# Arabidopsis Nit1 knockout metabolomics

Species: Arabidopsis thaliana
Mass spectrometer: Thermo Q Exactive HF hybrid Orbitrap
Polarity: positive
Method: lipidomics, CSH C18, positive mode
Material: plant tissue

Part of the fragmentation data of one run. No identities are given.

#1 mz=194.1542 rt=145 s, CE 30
(98.060 1.6) / (104.071 4.2) / (129.073 1.8) / (135.044 3.9) / (194.154 100.0)

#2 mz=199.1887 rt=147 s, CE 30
(74.097 1.6) / (100.076 0.9) / (199.189 100.0)

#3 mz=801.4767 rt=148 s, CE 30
(86.096 4.8) / (89.049 3.0) / (125.000 2.1) / (184.074 67.3) / (185.077 9.5)
(333.204 3.1) / (491.261 9.5) / (519.293 2.1) / (523.251 2.5) / (551.284 3.3)
(801.479 100.0)

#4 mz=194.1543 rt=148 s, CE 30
(98.060 1.2) / (104.071 2.1) / (129.073 1.0) / (135.044 4.0) / (194.154 100.0)

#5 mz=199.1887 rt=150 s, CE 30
(74.096 1.3) / (199.189 100.0)

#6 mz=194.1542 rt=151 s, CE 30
(98.060 1.7) / (104.071 2.3) / (129.073 1.0) / (135.044 3.5) / (194.154 100.0)

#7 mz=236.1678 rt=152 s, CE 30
(82.079 1.4) / (95.049 2.3) / (104.071 100.0) / (107.053 2.0) / (121.068 1.6)
(133.104 9.2) / (135.083 8.6) / (141.001 8.0) / (143.089 1.9) / (158.823 1.8)
(159.085 1.8) / (171.120 17.2) / (174.949 1.4) / (218.156 1.8) / (219.048 33.3)
(219.089 2.9) / (236.168 43.8)

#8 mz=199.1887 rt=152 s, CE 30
(74.096 1.6) / (100.076 0.8) / (199.189 100.0)

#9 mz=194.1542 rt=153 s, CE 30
(98.060 1.2) / (104.071 2.6) / (129.073 1.4) / (135.044 3.7) / (194.154 100.0)

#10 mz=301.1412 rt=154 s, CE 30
(106.065 1.3) / (260.034 0.9) / (301.143 100.0)

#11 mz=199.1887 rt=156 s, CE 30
(74.097 1.6) / (84.089 0.8) / (199.189 100.0)

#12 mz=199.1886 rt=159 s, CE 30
(74.096 1.3) / (100.076 0.8) / (199.189 100.0)

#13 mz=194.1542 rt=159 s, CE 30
(98.060 1.3) / (104.071 3.3) / (129.073 1.3) / (135.044 4.3) / (194.154 100.0)

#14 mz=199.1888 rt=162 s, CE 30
(74.096 1.5) / (199.189 100.0)

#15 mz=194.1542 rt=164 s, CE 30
(98.060 1.4) / (104.071 2.8) / (129.073 1.1) / (135.044 4.0) / (194.154 100.0)

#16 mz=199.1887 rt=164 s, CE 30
(74.097 1.2) / (100.076 0.7) / (199.189 100.0)

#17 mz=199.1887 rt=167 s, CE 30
(74.096 1.3) / (100.076 1.0) / (199.189 100.0)

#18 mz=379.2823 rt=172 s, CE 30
(215.196 2.4) / (379.282 100.0)

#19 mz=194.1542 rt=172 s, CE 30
(98.060 1.4) / (104.071 3.5) / (129.073 1.2) / (135.044 3.6) / (194.154 100.0)

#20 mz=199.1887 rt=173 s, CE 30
(74.096 1.8) / (100.076 0.9) / (199.189 100.0)

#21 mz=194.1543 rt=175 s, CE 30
(98.060 1.5) / (104.071 3.6) / (129.073 1.2) / (135.044 4.2) / (194.154 100.0)

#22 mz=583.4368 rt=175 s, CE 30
(79.054 15.3) / (81.070 21.9) / (93.070 24.0) / (95.086 22.3) / (105.070 13.5)
(107.086 17.3) / (109.101 13.0) / (119.086 24.4) / (121.101 21.9) / (133.101 21.4)
(135.117 15.4) / (145.101 19.2) / (147.117 17.4) / (159.117 16.4) / (171.117 14.3)
(259.206 13.4) / (307.227 13.1) / (583.431 100.0)

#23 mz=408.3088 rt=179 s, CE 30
(81.019 100.0) / (94.026 38.0) / (108.042 9.2) / (122.058 7.3) / (136.073 11.9)
(137.081 3.1) / (150.089 12.1) / (164.105 13.9) / (178.121 15.6) / (192.136 12.2)
(206.152 15.7) / (220.167 7.6) / (221.175 37.4) / (236.162 10.7) / (248.162 6.7)
(250.178 87.9) / (266.173 16.6) / (362.304 7.0)

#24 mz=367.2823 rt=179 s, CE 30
(367.175 0.8) / (367.282 100.0)

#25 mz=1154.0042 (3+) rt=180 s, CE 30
(86.096 72.6) / (120.081 22.5) / (176.038 16.1) / (261.127 20.0) / (289.122 23.4)
(308.161 16.7) / (354.148 24.6) / (372.159 100.0) / (373.162 17.1) / (390.169 42.2)
(485.243 54.8) / (503.252 15.7) / (604.300 20.6) / (1230.764 17.9) / (1304.297 23.7)
(1304.799 15.9) / (1479.867 20.0) / (1480.365 17.7)

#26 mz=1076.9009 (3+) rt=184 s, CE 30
(86.096 68.4) / (159.092 18.3) / (176.038 22.3) / (291.065 65.2) / (358.143 17.9)
(376.153 59.3) / (404.149 100.0) / (405.152 19.2) / (432.256 19.6) / (489.278 55.7)
(503.216 49.7) / (572.237 21.5) / (675.357 47.0) / (676.360 17.9) / (685.322 28.8)
(774.410 46.1) / (775.413 19.8) / (873.494 31.4)

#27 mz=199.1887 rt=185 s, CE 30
(74.096 1.4) / (100.075 0.8) / (199.189 100.0)

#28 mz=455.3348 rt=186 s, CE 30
(455.185 0.7) / (455.334 100.0)

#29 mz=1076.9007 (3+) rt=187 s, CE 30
(86.097 67.3) / (159.092 17.4) / (176.038 23.1) / (276.156 17.5) / (291.065 73.1)
(376.153 56.6) / (404.149 100.0) / (405.153 22.8) / (432.256 24.2) / (489.278 60.9)
(503.218 46.3) / (572.240 21.4) / (675.358 49.1) / (676.359 17.2) / (685.322 32.8)
(774.406 48.8) / (775.411 20.3) / (873.498 29.1)

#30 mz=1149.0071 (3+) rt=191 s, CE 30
(86.097 79.8) / (120.081 18.0) / (215.139 14.9) / (273.127 33.0) / (356.164 100.0)
(374.175 42.6) / (469.248 58.4) / (487.259 26.0) / (588.306 20.4) / (639.317 18.8)
(820.392 18.1) / (1230.279 22.9) / (1230.773 24.2) / (1303.793 22.2) / (1304.297 31.0)
(1304.798 18.8) / (1479.863 22.8) / (1480.363 15.5)
